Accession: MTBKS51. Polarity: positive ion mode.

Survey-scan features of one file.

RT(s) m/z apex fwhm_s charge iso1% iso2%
1043 500.514 7.4e1 5 - - -
1043 457.359 7.2e1 3 - - -
1043 936.716 6.0e1 3 - - -
1043 291.257 4.7e1 4 - - -
1044 690.679 1.9e2 18 - - -
1044 821.600 1.2e2 5 - - -
1044 555.458 1.1e2 3 - - -
1044 659.619 1.1e2 7 - - -
1044 431.339 9.3e1 11 - - -
1044 398.371 8.1e1 17 - - -
1044 837.581 6.3e1 3 - - -
1044 935.717 6.2e1 10 - - -
1044 502.433 1.9e2 33 - - -
1044 647.622 1.6e2 7 - - -
1044 675.649 1.3e2 17 - - -
1044 611.626 1.3e2 5 - - -
1044 669.574 1.3e2 4 - - -
1044 616.455 8.4e1 6 - - -
1044 567.447 8.0e1 5 - - -
1044 427.403 7.6e1 17 - - -
1044 681.703 6.8e1 7 - - -
1044 717.702 6.1e1 7 - - -
1044 866.664 5.9e1 3 - - -
1044 708.735 5.4e1 4 - - -
1045 617.575 1.8e2 19 - - -
1045 467.433 1.6e2 4 - - -
1045 417.324 1.3e2 7 - - -
1045 697.591 1.2e2 3 - - -
1045 744.592 9.2e1 3 - - -
1045 442.429 8.1e1 8 - - -
1045 703.687 8.0e1 24 - - -
1045 428.418 7.0e1 16 - - -
1045 449.385 1.6e2 12 - - -
1045 631.586 1.6e2 7 - - -
1045 686.649 1.6e2 6 - - -
1045 668.600 1.6e2 15 - - -
1045 484.493 9.6e1 7 - - -
1045 446.366 9.4e1 5 - - -
1045 406.340 8.9e1 7 - - -
1045 788.618 8.0e1 17 - - -
1045 533.375 7.8e1 5 - - -
1045 730.710 7.5e1 5 - - -
1045 430.339 6.9e1 9 - - -
1045 907.704 5.5e1 3 - - -
1046 692.698 1.3e2 11 - - -
1046 777.576 1.2e2 6 - - -
1046 569.582 1.1e2 5 - - -
1046 683.589 1.1e2 8 - - -
1046 513.523 8.7e1 6 - - -
1046 724.656 8.1e1 4 - - -
1046 766.663 7.0e1 6 - - -
1046 743.595 6.9e1 4 - - -
1046 786.620 6.5e1 8 - - -
1046 629.566 1.5e2 6 - - -
1046 597.610 1.4e2 5 - - -
1046 702.548 1.3e2 3 - - -
1046 713.622 1.3e2 16 - - -
1046 595.491 1.0e2 4 - - -
1046 102.093 9.3e1 31 - - -
1046 511.397 8.0e1 13 - - -
1046 470.374 7.4e1 7 - - -
1047 395.338 1.5e2 23 - - -
1047 733.552 1.3e2 11 - - -
1047 398.362 9.0e1 3 - - -
1047 703.541 8.8e1 10 - - -
1047 444.349 8.7e1 8 - - -
1047 528.545 7.3e1 10 - - -
1047 744.730 5.8e1 8 - - -
1047 671.593 1.4e2 4 - - -
1047 421.354 1.4e2 30 - - -
1047 686.559 1.3e2 5 - - -
1047 625.524 1.1e2 5 - - -
1047 412.389 8.8e1 17 - - -
1047 514.531 8.4e1 15 - - -
1047 815.616 7.1e1 4 - - -
1047 744.569 7.0e1 4 - - -
1047 717.692 6.7e1 3 - - -
1047 500.521 5.9e1 4 - - -
1047 367.320 5.6e1 7 - - -
1048 511.495 1.8e2 11 - - -
1048 569.478 1.3e2 4 - - -
1048 689.535 1.2e2 18 - - -
1048 555.451 1.2e2 5 - - -
1048 705.523 8.1e1 9 - - -
1048 690.525 6.8e1 4 - - -
1048 832.240 6.5e1 14 1 77 -
1048 861.666 6.1e1 5 - - -
1048 453.410 1.6e2 2 - - -
1048 470.465 1.4e2 7 - - -
1048 409.359 1.3e2 10 - - -
1048 581.481 1.1e2 4 - - -
1048 724.634 1.1e2 3 - - -
1048 756.647 1.0e2 5 - - -
1048 381.324 8.7e1 20 - - -
1048 689.671 8.4e1 5 - - -
1048 525.417 7.5e1 4 - - -
1049 655.565 1.4e2 9 - - -
1049 726.637 1.3e2 4 - - -
1049 408.362 1.3e2 5 - - -
1049 679.679 1.2e2 20 - - -
1049 420.358 1.1e2 4 - - -
1049 500.427 1.1e2 6 - - -
1049 471.376 9.9e1 6 - - -
1049 639.664 8.2e1 8 - - -
1049 667.687 6.7e1 2 - - -
1049 696.619 1.4e2 12 - - -
1049 645.497 1.2e2 3 - - -
1049 570.599 8.9e1 8 - - -
1049 693.705 8.3e1 5 - - -
1049 406.341 8.1e1 5 - - -
1050 668.610 1.8e2 5 - - -
1050 661.644 1.4e2 10 - - -
1050 610.517 1.4e2 12 - - -
1050 497.477 1.4e2 13 - - -
1050 625.641 1.2e2 22 - - -
1050 460.387 1.2e2 7 - - -
1050 511.406 8.4e1 2 - - -
1050 575.421 7.1e1 4 - - -
1050 723.616 6.9e1 7 - - -
1050 623.627 1.8e2 15 - - -
1050 730.701 9.1e1 8 - - -
1050 707.715 5.7e1 4 - - -
1051 597.619 1.4e2 7 - - -
1051 740.652 1.2e2 27 - - -
1051 691.680 8.1e1 3 - - -
1051 499.508 7.5e1 14 - - -
1051 815.631 6.2e1 8 - - -
1051 448.389 1.5e2 47 - - -
1051 710.631 1.3e2 23 - - -
1051 541.553 1.2e2 21 - - -
1051 677.677 1.0e2 4 - - -
1051 725.634 9.6e1 2 - - -
1051 748.583 7.9e1 3 - - -
1051 719.544 6.5e1 4 - - -
1051 377.317 5.5e1 5 - - -
1052 651.660 1.2e2 7 - - -
1052 702.541 1.2e2 9 - - -
1052 500.413 1.1e2 10 - - -
1052 675.518 9.8e1 6 - - -
1052 542.564 9.3e1 5 - - -
1052 612.652 7.3e1 5 - - -
1052 430.333 6.3e1 6 - - -
1052 458.367 6.0e1 5 - - -
1052 382.346 5.5e1 4 - - -
1052 834.237 4.5e1 7 - - -
1052 700.667 1.3e2 16 - - -
1052 711.602 8.2e1 4 - - -
1052 584.620 7.8e1 4 - - -
1053 631.581 1.8e2 3 - - -
1053 514.428 1.5e2 3 - - -
1053 702.681 1.5e2 35 - - -
1053 446.367 1.0e2 7 - - -
1053 718.719 8.4e1 4 - - -
1053 695.582 8.1e1 5 - - -
1053 756.621 7.2e1 3 - - -
1053 511.395 6.8e1 4 - - -
1053 661.634 1.6e2 29 - - -
1053 483.377 1.1e2 6 - - -
1053 581.476 1.1e2 6 - - -
1053 385.351 6.8e1 3 - - -
1053 720.735 6.0e1 6 - - -
1054 654.594 1.9e2 5 - - -
1054 712.632 1.8e2 23 - - -
1054 599.526 1.6e2 7 - - -
1054 447.365 1.3e2 7 - - -
1054 425.374 1.3e2 8 - - -
1054 569.589 1.1e2 3 - - -
1054 691.688 9.3e1 9 - - -
1054 497.398 9.2e1 2 - - -
1054 567.453 9.0e1 5 - - -
1054 934.711 7.3e1 7 - - -
1054 623.618 1.9e2 3 - - -
1054 658.518 1.5e2 13 - - -
1054 682.609 1.4e2 8 - - -
1054 484.487 1.4e2 18 - - -
1054 568.472 1.3e2 13 - - -
1054 677.671 1.0e2 4 - - -
1055 647.626 1.6e2 10 - - -
1055 624.536 1.1e2 4 - - -
1055 523.852 1.0e2 5 - - -
1055 513.521 8.9e1 4 - - -
1055 715.673 8.4e1 4 - - -
1055 1026.898 4.8e1 5 - - -
1055 501.419 1.6e2 6 - - -
1055 439.403 1.4e2 6 - - -
1055 669.579 1.4e2 8 - - -
1055 754.649 1.1e2 4 - - -
1055 660.492 7.6e1 5 - - -
1055 693.705 7.4e1 8 - - -
1055 789.606 6.0e1 2 - - -
1055 667.701 6.0e1 6 - - -
1056 651.652 1.5e2 17 - - -
1056 631.591 1.4e2 5 - - -
1056 666.682 1.4e2 9 - - -
1056 716.696 1.2e2 17 - - -
1056 583.593 1.2e2 3 - - -
1056 772.609 7.5e1 8 - - -
1056 755.636 7.5e1 5 - - -
1056 677.504 6.0e1 4 - - -
1056 923.733 4.6e1 3 - - -
1056 658.507 1.1e2 3 - - -
1056 486.410 1.1e2 6 - - -
1056 547.390 9.2e1 5 - - -
1057 597.503 1.6e2 3 - - -
1057 499.401 1.3e2 7 - - -
1057 661.495 9.9e1 5 - - -
1057 702.535 8.8e1 3 - - -
1057 781.192 7.6e1 2 - - -
1057 382.342 5.9e1 8 - - -
1057 561.518 1.7e2 4 - - -
1057 443.338 1.5e2 20 - - -
1057 726.644 1.5e2 13 - - -
1057 415.308 1.3e2 9 - - -
1057 625.525 1.2e2 4 - - -
1057 273.170 1.2e2 14 - - -
1057 217.111 1.0e2 27 - - -
1057 533.366 9.6e1 11 - - -
1057 371.279 9.2e1 3 - - -
1057 724.663 9.0e1 3 - - -
1057 745.583 8.3e1 15 - - -
1057 430.330 6.9e1 12 - - -
1058 357.266 1.8e2 29 - - -
1058 637.631 1.7e2 7 - - -
1058 489.338 1.4e2 10 - - -
1058 313.239 8.9e1 16 - - -
1058 922.754 4.7e1 4 - - -
1058 686.660 1.4e2 4 - - -
1058 555.461 1.2e2 4 - - -
1058 661.506 1.2e2 12 - - -
1058 577.397 9.6e1 4 - - -
1059 395.341 1.5e2 9 - - -
1059 677.657 1.3e2 6 - - -
1059 619.457 1.0e2 4 - - -
1059 639.661 1.0e2 6 - - -
1059 553.444 9.9e1 4 - - -
1059 717.560 9.9e1 3 - - -
1059 722.489 7.4e1 4 - - -
1059 690.539 7.1e1 8 - - -
1059 730.573 6.9e1 4 - - -
1059 759.590 6.6e1 6 - - -
1059 657.566 1.6e2 9 - - -
1059 627.539 1.5e2 16 - - -
1059 706.718 8.8e1 4 - - -
1059 731.576 8.3e1 4 - - -
1059 617.465 7.4e1 5 - - -
1059 715.690 6.9e1 5 - - -
1059 877.679 5.6e1 4 - - -
1060 668.608 1.5e2 4 - - -
1060 446.359 1.3e2 5 - - -
1060 528.549 7.8e1 11 - - -
1060 584.621 7.5e1 4 - - -
1060 791.590 5.2e1 3 - - -
1060 495.466 1.8e2 3 - - -
1060 597.492 1.6e2 4 - - -
1060 683.580 1.1e2 7 - - -
1060 701.670 7.4e1 6 - - -
1061 583.481 1.5e2 17 - - -
1061 366.324 1.5e2 13 - - -
1061 569.463 1.4e2 5 - - -
1061 460.382 1.1e2 5 - - -
1061 705.528 9.7e1 10 - - -
1061 701.535 9.1e1 3 - - -
1061 609.494 8.5e1 7 - - -
1061 699.654 7.8e1 7 - - -
1061 815.628 7.8e1 7 - - -
1061 402.298 7.1e1 22 - - -
1061 686.643 1.9e2 9 - - -
1061 587.523 1.6e2 6 - - -
1061 498.496 1.5e2 4 - - -
1061 513.413 1.4e2 6 - - -
1061 469.448 1.3e2 6 - - -
1061 583.594 1.2e2 4 - - -
1061 611.636 1.1e2 5 - - -
1061 653.551 1.1e2 5 - - -
1061 556.584 8.1e1 5 - - -
1061 732.734 6.5e1 4 - - -
1061 708.720 6.2e1 3 - - -
1061 716.552 6.0e1 5 - - -
1062 431.336 1.6e2 17 - - -
1062 448.386 1.5e2 9 - - -
1062 680.698 1.2e2 11 - - -
1062 639.522 1.2e2 2 - - -
1062 273.174 9.7e1 5 - - -
1062 458.369 7.7e1 7 - - -
1062 385.359 6.4e1 4 - - -
1062 462.403 1.8e2 72 - - -
1062 643.567 1.7e2 10 - - -
1062 474.401 1.6e2 12 - - -
1062 498.504 1.5e2 14 - - -
1062 437.381 1.5e2 9 - - -
1062 661.641 1.5e2 11 - - -
1062 702.548 1.4e2 3 - - -
1062 434.372 1.3e2 37 - - -
1062 468.388 1.2e2 4 - - -
1062 675.519 1.0e2 9 - - -
1062 513.513 8.9e1 4 - - -
1062 720.718 8.9e1 6 - - -
1062 709.585 8.8e1 5 - - -
1062 689.683 8.8e1 7 - - -
1062 511.399 8.5e1 6 - - -
1062 816.638 7.1e1 4 - - -
1062 215.130 5.8e1 12 - - -
1063 601.535 1.9e2 8 - - -
1063 407.338 1.9e2 51 - - -
1063 489.417 1.8e2 6 - - -
1063 655.572 1.4e2 13 - - -
1063 408.356 1.4e2 20 - - -
1063 357.264 1.3e2 6 - - -
1063 540.441 1.3e2 8 - - -
1063 417.320 1.3e2 19 - - -
1063 696.628 1.3e2 3 - - -
1063 525.413 1.1e2 5 - - -
1063 583.602 1.0e2 5 - - -
1063 728.692 9.3e1 8 - - -
1063 542.564 8.5e1 6 - - -
1063 472.382 8.4e1 5 - - -
1063 523.850 7.6e1 9 - - -
1063 403.315 5.5e1 3 - - -
1063 486.502 4.8e1 6 - - -
1063 450.404 1.8e2 30 - - -
1063 631.584 1.7e2 5 - - -
1063 470.461 1.2e2 6 - - -
1063 527.540 1.1e2 25 - - -
1063 687.651 1.0e2 5 - - -
1063 667.569 1.0e2 4 - - -
1063 691.677 9.6e1 9 - - -
1063 442.433 9.5e1 14 - - -
1063 383.338 8.2e1 9 - - -
1063 907.734 8.2e1 5 - - -
1063 428.415 7.3e1 4 - - -
1063 418.334 7.0e1 9 - - -
1064 511.499 1.8e2 10 - - -
1064 685.592 1.7e2 9 - - -
1064 499.406 1.7e2 10 - - -
1064 459.359 1.7e2 24 - - -
1064 623.622 1.7e2 11 - - -
1064 647.626 1.6e2 7 - - -
1064 436.390 1.6e2 30 - - -
1064 555.461 1.2e2 6 - - -
1064 675.655 1.1e2 14 - - -
1064 432.355 9.9e1 24 - - -
1064 539.432 8.7e1 8 - - -
1064 733.570 8.3e1 6 - - -
1064 921.721 6.8e1 14 - - -
1064 527.433 1.9e2 15 - - -
1064 488.414 1.7e2 27 - - -
1064 407.335 1.7e2 9 - - -
1064 447.364 1.7e2 11 - - -
1064 431.341 1.6e2 3 - - -
1064 437.388 1.5e2 5 - - -
1064 446.363 1.3e2 6 - - -
1064 440.421 1.3e2 6 - - -
1064 704.700 1.3e2 7 - - -
1064 706.702 1.2e2 6 - - -
1064 652.560 1.2e2 4 - - -
1064 380.332 1.0e2 14 - - -
1064 471.374 1.0e2 6 - - -
1064 581.465 9.4e1 3 - - -
1064 406.340 8.7e1 12 - - -
1064 384.352 6.2e1 6 - - -
1065 433.353 1.8e2 23 - - -
1065 502.438 1.8e2 4 - - -
1065 712.628 1.8e2 4 - - -
1065 617.573 1.8e2 7 - - -
1065 626.556 1.8e2 6 - - -
1065 422.373 1.6e2 45 - - -
1065 397.349 1.5e2 47 - - -
1065 429.322 1.4e2 24 - - -
1065 395.337 1.4e2 6 - - -
1065 702.677 1.3e2 4 - - -
1065 486.402 1.3e2 45 - - -
1065 658.506 1.2e2 4 - - -
1065 597.615 1.2e2 3 - - -
1065 405.322 1.2e2 13 - - -
1065 456.449 1.1e2 13 - - -
1065 415.302 1.1e2 4 - - -
1065 625.519 1.1e2 9 - - -
1065 391.293 1.1e2 8 - - -
1065 746.572 1.1e2 5 - - -
1065 554.458 1.0e2 11 - - -
1065 659.519 1.0e2 7 - - -
1065 368.317 9.5e1 7 - - -
1065 412.386 9.1e1 6 - - -
1065 513.524 8.9e1 9 - - -
1065 730.702 8.8e1 6 - - -
1065 427.405 8.4e1 5 - - -
1065 499.501 7.4e1 4 - - -
1065 703.694 6.6e1 8 - - -
1065 817.640 5.7e1 5 - - -
1066 543.455 1.9e2 15 - - -
1066 408.360 1.5e2 6 - - -
1066 541.445 1.5e2 38 - - -
1066 692.699 1.4e2 3 - - -
1066 441.412 1.2e2 7 - - -
1066 335.283 1.1e2 6 - - -
1066 906.731 1.0e2 9 1 81 -
1066 747.573 9.1e1 6 - - -
1066 718.709 9.0e1 11 - - -
1066 775.612 7.2e1 3 - - -
1066 392.314 6.6e1 6 - - -
